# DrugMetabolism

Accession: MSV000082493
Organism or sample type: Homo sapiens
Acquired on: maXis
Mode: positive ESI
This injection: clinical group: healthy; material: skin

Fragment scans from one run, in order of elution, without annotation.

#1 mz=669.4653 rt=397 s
175.128 = 3%
233.172 = 4%
272.197 = 3%
302.207 = 4%
309.278 = 13%
310.283 = 3%
325.195 = 6%
365.135 = 5%
423.398 = 2%
614.649 = 2%
658.953 = 2%
666.982 = 4%
667.548 = 32%
669.466 = 100%

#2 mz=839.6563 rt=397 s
99.077 = 1%
175.134 = 1%
186.125 = 1%
302.203 = 1%
309.277 = 4%
310.282 = 1%
415.356 = 1%
563.380 = 1%
835.708 = 2%
836.576 = 1%
836.701 = 2%
837.546 = 1%
837.691 = 1%
839.659 = 100%

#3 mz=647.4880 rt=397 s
99.079 = 8%
115.072 = 5%
115.106 = 11%
117.088 = 25%
173.154 = 12%
175.131 = 16%
283.274 = 7%
309.278 = 3%
337.105 = 100%
338.105 = 12%
407.298 = 3%
644.525 = 3%
644.619 = 3%
645.494 = 4%

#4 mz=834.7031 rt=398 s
81.024 = 19%
99.076 = 16%
186.124 = 19%
215.142 = 23%
244.165 = 54%
273.186 = 47%
302.208 = 33%
309.279 = 97%
310.282 = 28%
447.294 = 26%
563.376 = 18%
679.458 = 22%
831.608 = 16%
834.701 = 100%

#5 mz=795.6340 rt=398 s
130.161 = 3%
133.082 = 3%
175.134 = 6%
209.131 = 3%
233.168 = 3%
283.262 = 21%
284.267 = 6%
310.281 = 5%
321.200 = 3%
337.108 = 5%
568.405 = 4%
793.536 = 4%
793.611 = 4%
795.633 = 100%

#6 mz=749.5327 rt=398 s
117.088 = 17%
157.123 = 12%
175.132 = 10%
195.154 = 10%
215.148 = 9%
233.179 = 14%
254.182 = 10%
273.184 = 20%
283.263 = 100%
284.268 = 29%
285.268 = 16%
309.273 = 10%
483.354 = 11%
745.842 = 13%

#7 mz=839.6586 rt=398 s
117.088 = 1%
175.132 = 1%
227.199 = 1%
283.256 = 1%
309.280 = 3%
310.281 = 3%
337.115 = 1%
362.265 = 1%
835.609 = 1%
835.702 = 2%
836.704 = 3%
837.570 = 1%
837.710 = 1%
839.659 = 100%

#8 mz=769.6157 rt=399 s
117.088 = 1%
175.131 = 1%
229.007 = 1%
244.163 = 1%
283.262 = 1%
284.268 = 1%
309.282 = 2%
513.375 = 1%
765.586 = 1%
765.678 = 2%
766.538 = 1%
766.597 = 1%
767.599 = 14%
769.616 = 100%

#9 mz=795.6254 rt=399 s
117.087 = 4%
135.102 = 3%
175.134 = 3%
227.173 = 3%
267.206 = 3%
272.265 = 3%
283.269 = 7%
284.267 = 5%
309.272 = 3%
310.283 = 2%
791.680 = 3%
793.455 = 3%
793.591 = 4%
795.627 = 100%

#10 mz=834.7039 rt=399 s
117.089 = 19%
173.081 = 7%
175.133 = 17%
215.141 = 7%
244.164 = 14%
267.182 = 6%
273.186 = 11%
293.213 = 6%
302.207 = 12%
309.280 = 100%
310.282 = 19%
679.463 = 9%
795.527 = 7%
834.705 = 77%

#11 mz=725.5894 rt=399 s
99.077 = 8%
175.128 = 6%
307.272 = 14%
495.264 = 9%
496.268 = 12%
551.328 = 19%
607.394 = 21%
663.457 = 37%
664.462 = 27%
665.470 = 11%
709.587 = 6%
722.563 = 13%
723.578 = 100%
725.591 = 94%

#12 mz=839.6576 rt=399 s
157.116 = 1%
175.132 = 2%
204.153 = 1%
227.208 = 1%
233.172 = 2%
283.258 = 1%
309.277 = 1%
310.284 = 1%
835.708 = 4%
836.570 = 1%
836.708 = 1%
837.048 = 1%
837.673 = 1%
839.656 = 100%

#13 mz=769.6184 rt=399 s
233.169 = 1%
244.170 = 1%
283.171 = 1%
283.264 = 2%
309.284 = 4%
648.458 = 1%
765.528 = 1%
765.642 = 1%
765.859 = 1%
766.582 = 1%
766.636 = 1%
767.597 = 13%
767.847 = 1%
769.615 = 100%

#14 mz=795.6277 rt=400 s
137.104 = 2%
166.127 = 2%
227.205 = 2%
283.265 = 10%
305.866 = 2%
309.276 = 5%
337.116 = 2%
401.793 = 2%
495.333 = 4%
752.401 = 2%
791.704 = 2%
793.547 = 2%
793.629 = 2%
795.630 = 100%

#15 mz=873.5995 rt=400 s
99.074 = 3%
157.120 = 5%
175.132 = 6%
186.121 = 3%
218.182 = 3%
309.281 = 19%
563.366 = 3%
737.486 = 4%
870.118 = 5%
870.634 = 5%
871.125 = 9%
871.597 = 5%
871.673 = 10%
873.599 = 100%

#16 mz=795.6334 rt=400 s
117.088 = 4%
118.090 = 1%
166.128 = 2%
175.130 = 2%
227.208 = 1%
233.174 = 1%
262.198 = 2%
283.263 = 3%
284.268 = 2%
309.277 = 3%
310.297 = 1%
791.682 = 3%
792.677 = 2%
795.631 = 100%

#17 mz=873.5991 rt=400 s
168.115 = 2%
175.130 = 4%
233.175 = 3%
285.062 = 2%
291.217 = 3%
309.272 = 6%
325.221 = 3%
389.261 = 3%
679.460 = 4%
795.539 = 4%
871.118 = 6%
871.625 = 6%
871.671 = 7%
873.600 = 100%

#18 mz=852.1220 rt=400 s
99.077 = 21%
101.093 = 20%
117.087 = 43%
137.105 = 42%
157.120 = 21%
175.131 = 100%
195.146 = 27%
233.177 = 48%
262.196 = 36%
291.222 = 29%
320.235 = 23%
425.311 = 23%
523.390 = 20%
849.603 = 19%

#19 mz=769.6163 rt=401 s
117.088 = 2%
175.130 = 2%
206.144 = 1%
283.266 = 2%
284.265 = 1%
291.148 = 1%
309.277 = 4%
310.274 = 2%
571.346 = 1%
765.523 = 1%
765.639 = 1%
766.584 = 1%
767.604 = 12%
769.615 = 100%

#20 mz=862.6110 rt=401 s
99.077 = 50%
115.071 = 41%
117.088 = 78%
157.120 = 37%
175.131 = 54%
186.122 = 56%
215.143 = 68%
244.166 = 100%
273.187 = 89%
302.209 = 39%
309.280 = 43%
505.348 = 41%
858.576 = 56%
859.079 = 58%

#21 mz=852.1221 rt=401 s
101.092 = 29%
108.082 = 64%
115.072 = 28%
117.088 = 88%
137.105 = 35%
157.121 = 31%
159.134 = 22%
166.126 = 38%
175.131 = 100%
204.151 = 19%
233.175 = 57%
262.194 = 75%
291.219 = 54%
367.272 = 22%

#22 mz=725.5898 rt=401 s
108.079 = 3%
224.167 = 3%
291.221 = 3%
495.267 = 6%
551.331 = 4%
552.324 = 3%
553.336 = 3%
607.387 = 7%
608.387 = 4%
663.445 = 10%
664.458 = 8%
687.435 = 3%
723.572 = 32%
725.587 = 100%

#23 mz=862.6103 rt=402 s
117.090 = 66%
175.132 = 55%
186.126 = 65%
215.143 = 76%
244.166 = 100%
273.187 = 83%
302.209 = 65%
331.229 = 54%
563.377 = 60%
621.422 = 77%
679.455 = 48%
795.545 = 51%
859.076 = 85%
859.585 = 77%

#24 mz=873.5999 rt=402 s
233.168 = 1%
302.212 = 3%
309.277 = 5%
331.217 = 2%
389.256 = 2%
505.334 = 3%
563.382 = 2%
621.430 = 3%
870.610 = 1%
870.642 = 2%
871.124 = 4%
871.630 = 11%
872.051 = 1%
873.601 = 100%

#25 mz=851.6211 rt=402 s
99.077 = 31%
101.092 = 21%
108.083 = 37%
115.074 = 30%
117.089 = 77%
137.103 = 25%
157.121 = 36%
166.124 = 26%
175.131 = 100%
204.153 = 41%
233.174 = 88%
262.195 = 55%
291.215 = 49%
320.235 = 18%

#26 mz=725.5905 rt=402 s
101.093 = 3%
117.088 = 4%
175.131 = 4%
293.132 = 2%
307.261 = 3%
495.267 = 3%
551.327 = 3%
608.395 = 4%
663.448 = 15%
664.445 = 5%
685.443 = 4%
722.455 = 2%
723.573 = 23%
725.590 = 100%

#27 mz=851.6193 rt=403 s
101.092 = 38%
108.083 = 28%
115.071 = 23%
117.088 = 68%
137.106 = 24%
157.118 = 18%
159.135 = 25%
166.124 = 21%
175.131 = 100%
204.152 = 34%
233.175 = 85%
262.195 = 36%
291.217 = 57%
349.260 = 19%

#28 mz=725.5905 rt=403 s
284.267 = 2%
383.143 = 3%
439.209 = 2%
495.260 = 3%
496.269 = 2%
551.328 = 5%
607.392 = 3%
663.450 = 6%
664.455 = 4%
685.436 = 4%
721.642 = 2%
722.558 = 3%
723.579 = 12%
725.590 = 100%

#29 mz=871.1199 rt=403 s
117.086 = 26%
186.119 = 23%
233.177 = 25%
244.167 = 19%
291.218 = 24%
351.239 = 19%
447.306 = 37%
505.341 = 39%
506.371 = 26%
561.376 = 21%
563.377 = 26%
622.421 = 20%
679.464 = 22%
871.121 = 100%

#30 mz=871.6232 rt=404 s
99.075 = 16%
117.085 = 16%
302.208 = 15%
389.273 = 18%
447.297 = 37%
505.340 = 13%
563.376 = 20%
621.419 = 14%
679.456 = 38%
680.469 = 21%
738.511 = 13%
867.545 = 12%
869.661 = 12%
871.632 = 100%

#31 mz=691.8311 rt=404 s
115.073 = 43%
117.082 = 45%
137.105 = 71%
157.121 = 100%
175.131 = 89%
195.145 = 45%
195.804 = 63%
233.174 = 65%
244.166 = 69%
251.182 = 48%
310.284 = 45%
448.291 = 39%
679.450 = 43%
689.490 = 50%

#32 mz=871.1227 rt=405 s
99.076 = 17%
115.075 = 16%
186.122 = 35%
204.153 = 23%
264.182 = 24%
273.188 = 15%
331.213 = 17%
505.337 = 29%
679.448 = 21%
737.499 = 26%
793.511 = 20%
795.518 = 19%
868.659 = 17%
871.118 = 100%

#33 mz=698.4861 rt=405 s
99.078 = 5%
117.089 = 7%
186.120 = 11%
215.144 = 6%
247.832 = 9%
283.267 = 16%
380.248 = 7%
438.285 = 6%
438.789 = 6%
467.805 = 6%
694.565 = 6%
695.572 = 20%
696.511 = 8%
698.490 = 100%

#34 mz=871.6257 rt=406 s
186.122 = 55%
215.144 = 28%
233.171 = 30%
273.195 = 22%
389.254 = 25%
447.298 = 53%
505.343 = 30%
563.378 = 26%
679.460 = 34%
795.539 = 27%
862.607 = 24%
869.123 = 25%
869.661 = 20%
871.636 = 100%

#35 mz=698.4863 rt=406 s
206.142 = 4%
283.261 = 11%
325.211 = 7%
380.247 = 9%
409.264 = 7%
429.287 = 4%
438.296 = 7%
467.305 = 4%
496.331 = 7%
525.353 = 4%
555.382 = 4%
695.572 = 5%
696.513 = 9%
698.486 = 100%

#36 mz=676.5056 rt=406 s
115.107 = 6%
117.088 = 16%
157.116 = 3%
173.153 = 9%
175.131 = 10%
195.156 = 3%
233.174 = 6%
247.157 = 2%
291.222 = 2%
337.105 = 41%
338.110 = 7%
365.136 = 100%
366.140 = 12%
673.310 = 2%

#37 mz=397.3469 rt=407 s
99.036 = 11%
115.955 = 12%
127.999 = 12%
133.973 = 13%
151.149 = 14%
157.098 = 12%
181.092 = 13%
187.148 = 10%
199.071 = 12%
215.188 = 10%
334.950 = 10%
377.003 = 11%
395.367 = 39%
397.350 = 100%

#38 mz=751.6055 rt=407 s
81.027 = 9%
99.076 = 11%
108.082 = 10%
115.072 = 8%
117.088 = 17%
159.136 = 7%
166.128 = 8%
175.133 = 16%
195.802 = 8%
227.197 = 11%
233.172 = 10%
273.187 = 12%
291.223 = 8%
751.608 = 100%

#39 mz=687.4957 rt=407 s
87.039 = 33%
108.082 = 65%
117.088 = 100%
166.126 = 28%
173.150 = 44%
175.130 = 65%
185.132 = 42%
214.155 = 44%
231.196 = 37%
233.174 = 70%
243.179 = 40%
272.198 = 36%
291.218 = 34%
685.425 = 29%

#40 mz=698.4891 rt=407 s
186.123 = 6%
247.831 = 6%
267.176 = 10%
283.265 = 18%
409.270 = 6%
438.283 = 9%
447.301 = 6%
496.334 = 8%
679.464 = 9%
694.563 = 12%
695.576 = 15%
696.012 = 10%
696.504 = 8%
698.484 = 100%

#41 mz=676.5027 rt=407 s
115.109 = 7%
116.114 = 3%
117.089 = 17%
173.153 = 14%
174.152 = 4%
175.138 = 4%
231.192 = 6%
233.173 = 6%
235.148 = 3%
337.105 = 48%
338.107 = 8%
349.242 = 3%
365.137 = 100%
366.141 = 16%

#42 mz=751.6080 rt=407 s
87.040 = 8%
101.092 = 5%
115.069 = 5%
117.088 = 14%
157.122 = 7%
175.132 = 12%
206.138 = 9%
215.148 = 5%
227.197 = 6%
233.174 = 9%
283.263 = 11%
291.215 = 7%
447.293 = 5%
751.601 = 100%

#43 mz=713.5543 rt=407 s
115.072 = 3%
117.088 = 5%
166.131 = 6%
233.176 = 5%
306.860 = 3%
337.108 = 4%
366.148 = 4%
430.220 = 4%
583.897 = 3%
710.478 = 4%
710.566 = 4%
711.581 = 15%
711.807 = 4%
713.555 = 100%

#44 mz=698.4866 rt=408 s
99.077 = 7%
186.121 = 7%
214.154 = 6%
283.262 = 16%
305.868 = 8%
351.223 = 7%
409.266 = 9%
438.792 = 7%
496.329 = 6%
525.359 = 8%
695.577 = 6%
696.009 = 16%
696.521 = 10%
698.488 = 100%

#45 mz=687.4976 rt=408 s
87.039 = 40%
99.076 = 20%
108.083 = 41%
115.109 = 41%
117.087 = 100%
173.152 = 40%
175.132 = 68%
185.133 = 39%
214.154 = 51%
231.198 = 19%
233.173 = 51%
309.275 = 29%
483.359 = 19%
685.564 = 19%

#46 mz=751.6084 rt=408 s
99.077 = 4%
101.093 = 4%
108.084 = 4%
117.087 = 7%
137.101 = 4%
157.122 = 4%
166.126 = 6%
175.130 = 8%
215.147 = 6%
273.190 = 7%
291.217 = 4%
505.341 = 4%
679.448 = 4%
751.605 = 100%

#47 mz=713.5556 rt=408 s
115.111 = 3%
175.130 = 2%
227.199 = 5%
235.159 = 3%
253.176 = 3%
283.248 = 2%
365.146 = 2%
563.372 = 4%
679.472 = 2%
680.450 = 2%
710.579 = 5%
711.130 = 4%
711.560 = 4%
713.554 = 100%

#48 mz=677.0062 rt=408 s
115.108 = 13%
116.113 = 3%
117.087 = 7%
173.152 = 13%
174.158 = 2%
175.130 = 7%
233.170 = 3%
284.279 = 2%
291.219 = 4%
337.105 = 63%
338.109 = 11%
365.135 = 100%
366.139 = 14%
675.460 = 2%

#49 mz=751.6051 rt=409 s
99.077 = 3%
108.082 = 3%
115.071 = 3%
117.089 = 6%
137.105 = 4%
166.126 = 7%
175.132 = 6%
195.145 = 3%
195.802 = 3%
215.147 = 8%
227.202 = 5%
233.175 = 7%
302.207 = 3%
751.605 = 100%

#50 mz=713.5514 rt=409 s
166.126 = 4%
186.124 = 3%
195.148 = 3%
215.168 = 4%
333.252 = 4%
505.347 = 4%
709.618 = 3%
710.467 = 4%
710.793 = 5%
711.137 = 5%
711.468 = 3%
711.579 = 10%
711.809 = 5%
713.553 = 100%

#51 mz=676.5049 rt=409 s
115.110 = 3%
117.090 = 7%
175.132 = 8%
194.977 = 2%
213.789 = 2%
217.111 = 2%
233.176 = 7%
283.277 = 4%
291.221 = 2%
337.105 = 49%
338.109 = 7%
349.260 = 2%
365.136 = 100%
366.140 = 13%

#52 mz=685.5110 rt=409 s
81.028 = 33%
108.082 = 51%
115.109 = 23%
117.087 = 100%
137.103 = 23%
173.152 = 24%
175.131 = 46%
185.137 = 31%
214.153 = 27%
233.172 = 29%
291.216 = 22%
309.276 = 24%
681.561 = 22%
682.571 = 83%

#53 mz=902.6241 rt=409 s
175.130 = 12%
185.117 = 9%
215.146 = 9%
309.281 = 11%
330.233 = 8%
445.337 = 9%
601.237 = 8%
898.692 = 22%
899.605 = 17%
899.718 = 11%
900.151 = 10%
900.292 = 10%
900.638 = 20%
902.617 = 100%

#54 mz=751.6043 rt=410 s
101.092 = 3%
108.084 = 8%
115.070 = 3%
117.088 = 5%
137.105 = 4%
157.122 = 3%
175.132 = 7%
195.146 = 2%
215.152 = 4%
227.200 = 2%
233.176 = 7%
447.300 = 3%
737.503 = 2%
751.606 = 100%

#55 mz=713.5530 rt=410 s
108.078 = 6%
173.156 = 5%
227.190 = 5%
244.172 = 4%
447.288 = 6%
505.335 = 4%
563.376 = 4%
709.606 = 5%
710.565 = 5%
710.617 = 5%
711.169 = 4%
711.451 = 5%
711.560 = 11%
713.555 = 100%

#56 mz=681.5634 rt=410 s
99.075 = 3%
117.089 = 10%
137.106 = 3%
175.130 = 6%
233.173 = 3%
291.216 = 4%
309.276 = 2%
337.105 = 41%
338.107 = 5%
365.137 = 100%
366.141 = 21%
367.139 = 4%
679.542 = 3%
681.563 = 26%

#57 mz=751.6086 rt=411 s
108.082 = 4%
115.073 = 3%
117.088 = 5%
137.105 = 5%
166.124 = 4%
175.131 = 3%
186.123 = 3%
206.142 = 2%
215.149 = 4%
235.161 = 3%
253.849 = 3%
273.182 = 3%
309.278 = 2%
751.606 = 100%

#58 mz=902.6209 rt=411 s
115.073 = 10%
186.124 = 5%
231.049 = 4%
369.180 = 5%
636.393 = 6%
842.241 = 5%
899.135 = 7%
899.639 = 5%
899.672 = 6%
900.087 = 5%
900.183 = 6%
900.284 = 16%
900.633 = 9%
902.623 = 100%

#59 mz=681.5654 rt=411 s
99.077 = 5%
108.083 = 4%
115.073 = 3%
117.086 = 7%
137.104 = 4%
175.133 = 6%
233.176 = 3%
337.105 = 43%
338.104 = 7%
365.136 = 100%
366.138 = 19%
679.523 = 4%
679.559 = 4%
681.563 = 37%

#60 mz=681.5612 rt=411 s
108.083 = 5%
117.089 = 11%
137.104 = 5%
166.127 = 3%
175.130 = 6%
195.145 = 3%
233.175 = 4%
337.105 = 47%
338.109 = 16%
365.137 = 100%
366.140 = 27%
367.165 = 3%
679.548 = 4%
681.567 = 72%

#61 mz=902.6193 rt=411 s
99.078 = 5%
117.088 = 4%
157.120 = 4%
175.131 = 5%
195.145 = 4%
233.175 = 5%
244.174 = 5%
389.253 = 7%
898.675 = 5%
898.719 = 8%
899.613 = 5%
900.289 = 6%
900.642 = 8%
902.622 = 100%

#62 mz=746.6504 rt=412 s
99.075 = 16%
108.081 = 17%
115.071 = 16%
117.087 = 51%
137.104 = 16%
175.133 = 33%
176.135 = 16%
195.145 = 16%
233.177 = 22%
283.262 = 24%
291.213 = 17%
309.279 = 100%
310.281 = 30%
746.652 = 58%

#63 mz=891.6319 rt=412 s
117.087 = 52%
175.131 = 54%
186.123 = 99%
215.144 = 78%
244.165 = 53%
273.188 = 57%
302.204 = 65%
331.222 = 47%
360.249 = 48%
447.295 = 42%
621.417 = 45%
887.587 = 49%
888.102 = 100%
888.597 = 60%

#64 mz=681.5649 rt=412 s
108.082 = 7%
115.073 = 2%
117.087 = 9%
157.121 = 4%
175.133 = 4%
337.104 = 49%
338.108 = 5%
339.104 = 4%
365.136 = 100%
366.141 = 25%
367.141 = 3%
679.441 = 3%
679.542 = 7%
681.563 = 98%

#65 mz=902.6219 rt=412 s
117.089 = 4%
175.133 = 3%
186.123 = 8%
233.176 = 3%
447.296 = 3%
563.376 = 5%
793.721 = 3%
898.687 = 3%
899.614 = 3%
899.704 = 3%
900.134 = 5%
900.647 = 10%
900.963 = 3%
902.621 = 100%

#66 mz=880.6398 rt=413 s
87.040 = 35%
101.092 = 37%
108.083 = 49%
115.071 = 31%
117.089 = 100%
137.104 = 50%
159.134 = 31%
166.124 = 29%
175.133 = 83%
204.149 = 31%
233.173 = 49%
234.178 = 22%
262.197 = 30%
291.215 = 48%

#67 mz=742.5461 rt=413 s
99.077 = 27%
108.083 = 32%
115.072 = 24%
117.089 = 83%
137.105 = 44%
159.130 = 17%
166.129 = 21%
175.131 = 100%
195.145 = 17%
233.177 = 38%
262.197 = 16%
291.214 = 19%
309.288 = 24%
433.298 = 58%

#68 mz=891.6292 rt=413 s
101.092 = 35%
117.088 = 90%
157.119 = 46%
175.132 = 63%
215.145 = 67%
244.166 = 56%
273.188 = 56%
331.231 = 56%
505.340 = 44%
679.456 = 37%
737.505 = 40%
887.605 = 41%
888.102 = 100%
888.601 = 64%

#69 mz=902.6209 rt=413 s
117.086 = 2%
255.187 = 2%
389.258 = 4%
448.281 = 2%
563.371 = 2%
679.455 = 3%
898.698 = 3%
899.132 = 5%
899.644 = 3%
899.703 = 3%
899.956 = 3%
900.148 = 12%
900.650 = 14%
902.620 = 100%

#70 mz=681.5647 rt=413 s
108.081 = 3%
117.088 = 6%
137.103 = 2%
175.128 = 3%
233.173 = 2%
291.210 = 2%
309.273 = 2%
337.105 = 39%
338.113 = 11%
365.137 = 86%
366.140 = 20%
367.147 = 2%
679.554 = 3%
681.563 = 100%

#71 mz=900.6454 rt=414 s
99.074 = 31%
157.122 = 41%
186.125 = 82%
206.141 = 32%
215.135 = 39%
215.168 = 32%
505.347 = 50%
563.374 = 31%
737.497 = 50%
853.589 = 65%
897.693 = 100%
898.656 = 40%
898.710 = 63%
900.640 = 69%

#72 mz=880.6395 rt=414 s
101.093 = 20%
108.082 = 17%
115.071 = 21%
117.088 = 62%
137.104 = 21%
157.119 = 21%
166.126 = 34%
175.131 = 100%
195.144 = 16%
204.154 = 19%
233.175 = 60%
262.196 = 42%
291.217 = 35%
291.717 = 18%

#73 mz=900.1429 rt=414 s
99.079 = 21%
117.088 = 50%
233.178 = 17%
447.303 = 23%
505.337 = 18%
593.022 = 18%
621.419 = 18%
622.396 = 24%
679.461 = 18%
796.058 = 23%
796.541 = 28%
853.583 = 25%
897.685 = 45%
900.132 = 100%

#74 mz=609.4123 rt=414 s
115.072 = 10%
117.091 = 11%
174.072 = 18%
175.130 = 17%
194.792 = 11%
197.075 = 10%
213.123 = 15%
232.114 = 19%
233.175 = 10%
273.183 = 11%
597.309 = 15%
606.511 = 13%
607.515 = 17%
609.409 = 100%

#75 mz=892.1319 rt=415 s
101.092 = 61%
117.088 = 66%
157.122 = 47%
175.132 = 57%
186.123 = 72%
215.147 = 81%
244.167 = 64%
273.187 = 68%
302.206 = 100%
505.334 = 58%
563.381 = 56%
621.418 = 54%
737.497 = 61%
888.101 = 48%

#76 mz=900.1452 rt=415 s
117.089 = 20%
186.124 = 24%
215.145 = 28%
233.171 = 26%
302.208 = 19%
389.241 = 19%
447.296 = 28%
563.374 = 33%
679.458 = 30%
737.498 = 24%
797.122 = 19%
891.647 = 19%
897.695 = 67%
900.142 = 100%

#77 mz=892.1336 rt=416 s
175.133 = 66%
186.122 = 60%
215.144 = 76%
233.173 = 46%
244.164 = 94%
273.186 = 100%
302.206 = 90%
331.227 = 44%
447.296 = 47%
505.346 = 44%
563.380 = 51%
621.419 = 54%
679.460 = 66%
737.505 = 48%

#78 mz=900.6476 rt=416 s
87.038 = 35%
101.092 = 23%
115.070 = 27%
117.085 = 19%
157.121 = 26%
447.293 = 29%
505.338 = 25%
563.375 = 19%
679.474 = 21%
737.505 = 30%
853.602 = 19%
897.688 = 29%
898.714 = 28%
900.645 = 100%

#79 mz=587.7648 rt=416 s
77.055 = 18%
87.042 = 22%
99.075 = 18%
101.092 = 21%
108.083 = 46%
115.075 = 19%
117.087 = 100%
137.104 = 41%
166.128 = 38%
175.135 = 50%
204.154 = 18%
227.200 = 37%
558.016 = 38%
586.048 = 47%

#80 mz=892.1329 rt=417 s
99.077 = 51%
117.088 = 97%
157.121 = 56%
175.132 = 95%
186.124 = 96%
215.145 = 76%
233.174 = 55%
244.165 = 95%
273.186 = 100%
302.209 = 79%
389.264 = 50%
447.294 = 61%
621.418 = 55%
679.462 = 77%

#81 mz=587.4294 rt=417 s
85.096 = 13%
87.042 = 34%
101.091 = 15%
108.083 = 100%
115.074 = 21%
117.089 = 80%
137.105 = 27%
166.126 = 30%
175.131 = 57%
176.136 = 31%
227.201 = 13%
233.172 = 24%
291.223 = 13%
558.015 = 19%

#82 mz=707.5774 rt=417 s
101.092 = 4%
115.110 = 10%
117.087 = 20%
137.102 = 8%
173.149 = 6%
175.131 = 7%
233.173 = 5%
291.216 = 6%
365.136 = 55%
366.143 = 17%
472.251 = 4%
699.464 = 3%
704.629 = 4%
707.576 = 100%

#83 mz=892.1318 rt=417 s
101.093 = 28%
117.088 = 63%
175.133 = 44%
186.123 = 52%
215.145 = 72%
244.164 = 60%
273.186 = 100%
302.207 = 76%
331.227 = 31%
360.248 = 30%
563.380 = 39%
621.417 = 38%
679.462 = 36%
737.502 = 31%

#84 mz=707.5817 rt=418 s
87.039 = 2%
115.110 = 3%
117.088 = 5%
173.145 = 2%
175.133 = 8%
264.047 = 2%
283.263 = 3%
284.264 = 5%
291.221 = 2%
365.137 = 40%
366.139 = 11%
367.275 = 3%
705.538 = 2%
707.579 = 100%

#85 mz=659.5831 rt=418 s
108.082 = 4%
227.204 = 8%
265.161 = 3%
269.034 = 3%
283.264 = 100%
284.268 = 26%
285.266 = 5%
309.284 = 5%
495.260 = 12%
504.284 = 3%
551.330 = 4%
580.038 = 3%
607.394 = 7%
625.415 = 3%

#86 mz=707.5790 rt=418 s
101.089 = 3%
115.069 = 2%
115.108 = 7%
117.088 = 13%
159.135 = 2%
173.152 = 6%
175.130 = 7%
227.201 = 3%
233.177 = 4%
283.263 = 2%
365.136 = 24%
366.141 = 6%
367.146 = 2%
707.580 = 100%

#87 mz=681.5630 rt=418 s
108.080 = 2%
117.086 = 6%
137.104 = 2%
175.131 = 3%
291.217 = 2%
309.281 = 10%
337.105 = 42%
338.109 = 9%
365.138 = 63%
366.138 = 14%
367.145 = 3%
569.312 = 2%
625.382 = 4%
681.565 = 100%

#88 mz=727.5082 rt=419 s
115.112 = 6%
173.151 = 5%
266.805 = 5%
309.279 = 100%
310.285 = 27%
327.142 = 6%
495.262 = 5%
608.373 = 4%
623.383 = 4%
685.434 = 5%
725.012 = 5%
725.507 = 7%
725.584 = 87%
727.507 = 91%

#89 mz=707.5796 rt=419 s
99.075 = 2%
115.072 = 3%
115.107 = 5%
117.087 = 8%
173.153 = 5%
174.153 = 2%
175.131 = 7%
195.146 = 2%
233.173 = 3%
283.269 = 2%
309.274 = 2%
365.135 = 19%
366.143 = 7%
707.580 = 100%

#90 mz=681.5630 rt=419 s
117.089 = 3%
262.196 = 2%
283.270 = 2%
309.279 = 9%
337.105 = 34%
338.111 = 7%
365.083 = 2%
365.137 = 56%
366.140 = 13%
513.254 = 2%
569.318 = 2%
625.388 = 3%
626.396 = 2%
681.564 = 100%

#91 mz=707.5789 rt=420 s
115.109 = 2%
117.088 = 4%
157.126 = 1%
173.156 = 5%
175.133 = 4%
283.267 = 2%
305.085 = 1%
309.278 = 1%
349.268 = 2%
365.136 = 19%
366.141 = 5%
425.319 = 2%
704.610 = 1%
707.580 = 100%
